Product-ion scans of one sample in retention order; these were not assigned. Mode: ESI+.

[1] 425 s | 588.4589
strong (>30%): 320.2528 318.2471 193.0862
medium (5-30%): 318.3051 293.1857 291.1890
weak (<5%): 280.2602 263.2330

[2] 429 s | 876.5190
strong (>30%): 581.2664 318.2406
medium (5-30%): 193.0830
weak (<5%): 581.3199 161.0590 147.0804

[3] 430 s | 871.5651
strong (>30%): 296.2570
medium (5-30%): 527.2748 457.2256 323.1337 318.2431 279.2304 278.2501 193.0849
weak (<5%): 576.3199 393.1754

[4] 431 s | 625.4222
strong (>30%): 296.2581
medium (5-30%): 330.1662 279.2295 278.2428 261.2188
weak (<5%): 347.2260 297.2609 280.2613 243.2104 95.0867

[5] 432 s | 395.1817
strong (>30%): 395.1780 100.1137
medium (5-30%): 338.1498 317.1695 83.0888

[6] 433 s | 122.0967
strong (>30%): 122.0951 106.0640 79.0543
medium (5-30%): 120.0784 107.0711 81.0694 80.0502 77.0382 65.0399 53.0391

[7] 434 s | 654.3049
strong (>30%): 654.3004 325.1451 163.0748
medium (5-30%): 619.2790 351.1511 318.2393 296.2541 147.0804 133.0642 131.0515

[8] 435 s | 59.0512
strong (>30%): 43.0216
medium (5-30%): 59.0522 44.0320 42.8947 42.0125 41.0423
weak (<5%): 53.0040 44.0279

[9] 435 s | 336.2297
strong (>30%): 330.3367
medium (5-30%): 312.3282 206.1150
weak (<5%): 69.0707

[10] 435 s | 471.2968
strong (>30%): 425.3452 425.3263 309.2418 277.2221 271.2122 235.2077 235.1702 189.1637 175.1469 95.0893

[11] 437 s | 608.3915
strong (>30%): 296.2560
medium (5-30%): 279.2321 261.2222 233.2216
weak (<5%): 608.3992 320.2516 295.3455 243.2150 95.0859

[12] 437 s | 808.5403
strong (>30%): 808.5367 609.3494 609.3284 511.2736
medium (5-30%): 755.4597 511.2909
weak (<5%): 513.3560

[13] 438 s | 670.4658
strong (>30%): 670.4594 298.2717 296.2614 281.2489 280.2637 280.2531 245.2252
medium (5-30%): 373.3048 177.1245 95.0855

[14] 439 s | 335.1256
strong (>30%): 335.1218
medium (5-30%): 317.2199 141.0720 89.0634 45.0409
weak (<5%): 133.0822 123.0760 79.0531

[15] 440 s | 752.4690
strong (>30%): 752.4686
medium (5-30%): 724.4705 681.4619 653.3862 639.4119 609.4468 469.2842 455.2459 371.1821 320.2548

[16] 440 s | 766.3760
strong (>30%): 577.5052 469.2472 425.1956 393.1645 383.1476 323.1273 291.1017 263.1273 179.0696
medium (5-30%): 199.0727

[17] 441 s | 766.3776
strong (>30%): 749.4861 577.5159 469.2560 393.1605 351.1273 323.1299 291.1014 179.0684
medium (5-30%): 469.3118 161.0596

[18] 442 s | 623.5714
strong (>30%): 308.2917 298.2774 291.2753 280.2603 263.2367 245.2207 207.0345
medium (5-30%): 605.4765 281.2388 133.1004

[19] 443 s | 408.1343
strong (>30%): 283.0512 225.0600 223.0632 209.0291 207.0311 181.0908 133.0647
medium (5-30%): 282.0497 281.0519 149.0464

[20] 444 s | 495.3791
strong (>30%): 263.2419 245.2251 216.1236 184.0728 170.1158
medium (5-30%): 280.2768 280.2560 171.1029 107.0901 95.0848

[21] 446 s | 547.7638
strong (>30%): 527.7605 527.2560 397.3329 253.1968 185.0135
medium (5-30%): 518.7286 379.3058 345.1856 161.1266 97.0651

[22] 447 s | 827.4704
strong (>30%): 827.4625
medium (5-30%): 700.3450 529.2427
weak (<5%): 799.4734 774.4621 532.3259 163.0712

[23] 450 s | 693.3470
strong (>30%): 177.0549
medium (5-30%): 658.4220 396.1863 395.1804 320.2527 145.0275 117.0308
weak (<5%): 675.4224 647.2626 321.2702

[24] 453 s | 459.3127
strong (>30%): 441.2965 167.0702
medium (5-30%): 441.2652 423.2850 405.2803 159.1141 133.1013 113.0230
weak (<5%): 195.1000 109.1032

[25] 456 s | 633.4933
strong (>30%): 336.2290
medium (5-30%): 617.4536 616.4625 147.0817 133.0882 89.0599
weak (<5%): 335.1212

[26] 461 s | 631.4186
strong (>30%): 346.2783 319.2287 307.2236 307.1944 167.0335
medium (5-30%): 335.1263 325.2287 289.2111 219.0997 191.1119

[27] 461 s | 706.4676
strong (>30%): 706.4581 381.2909 259.1648
medium (5-30%): 689.4900 689.3008 382.2889 346.2725 324.2786 247.2050 73.0290

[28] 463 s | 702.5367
strong (>30%): 685.5020 666.5888 385.3328 384.3282
medium (5-30%): 667.6232 666.6270 666.6094 402.3586 401.3528 177.1115

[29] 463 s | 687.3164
strong (>30%): 483.1839 451.1558
medium (5-30%): 585.2427 322.1161 321.1103 298.2786 297.1092 289.0890 161.0597 137.0594

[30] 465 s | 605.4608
strong (>30%): 476.2309 264.1692 263.1671 178.1312
medium (5-30%): 476.2581 308.2910 207.1035 177.1355 177.1249 87.0436

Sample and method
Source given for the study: unidentified soil organisms
Instrument: TripleTOF 5600
Run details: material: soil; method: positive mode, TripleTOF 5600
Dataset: Nitrogen deposition soil samples
Keywords: untargeted soil metabolomics
MassIVE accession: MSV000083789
